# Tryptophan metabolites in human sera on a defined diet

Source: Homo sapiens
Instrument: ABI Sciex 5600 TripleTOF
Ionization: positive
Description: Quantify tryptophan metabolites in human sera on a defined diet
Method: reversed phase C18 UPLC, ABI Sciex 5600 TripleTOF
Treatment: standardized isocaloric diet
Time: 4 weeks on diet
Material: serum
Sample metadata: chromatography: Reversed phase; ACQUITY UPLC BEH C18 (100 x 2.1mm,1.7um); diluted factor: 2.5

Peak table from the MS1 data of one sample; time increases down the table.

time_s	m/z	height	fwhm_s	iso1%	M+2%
205	209.961	1.4e2	28	-	-
207	170.099	7.8e2	14	-	-
207	158.133	4.6e2	14	-	-
207	61.043	4.1e2	28	-	-
207	171.098	1.6e2	85	-	-
207	238.971	1.3e2	30	-	-
207	189.028	7.0e1	16	-	-
209	122.976	1.9e2	11	-	-
209	79.005	1.8e2	16	-	-
209	371.365	1.7e2	44	-	-
209	193.942	1.6e2	39	-	-
209	184.119	1.6e2	23	-	-
209	172.114	1.5e2	32	-	-
209	144.995	1.4e2	28	-	-
209	143.948	1.4e2	21	-	-
209	116.985	1.3e2	16	-	-
209	175.136	1.2e2	32	-	-
212	275.922	2.7e2	14	-	-
214	163.957	9.6e1	44	-	-
214	118.951	6.8e1	21	-	-
216	205.108	4.3e2	25	-	-
216	146.075	1.5e2	16	-	-
219	220.205	1.3e2	14	-	-
219	358.248	1.1e2	23	-	-
219	355.150	9.3e1	34	-	-
221	72.086	8.7e2	9	-	-
221	118.097	7.7e2	23	-	-
221	128.082	5.7e2	9	-	-
221	203.046	4.6e2	7	-	-
221	204.031	3.3e2	14	-	-
221	113.044	1.5e2	48	-	-
221	162.014	1.3e2	9	-	-
221	152.085	9.1e1	44	-	-
221	135.057	7.3e1	126	-	-
221	153.143	7.1e1	41	-	-
223	166.104	6.5e2	14	-	-
223	150.074	5.7e2	7	-	-
223	130.062	5.1e2	11	-	-
223	127.052	4.9e2	11	-	-
223	126.974	4.3e2	14	-	-
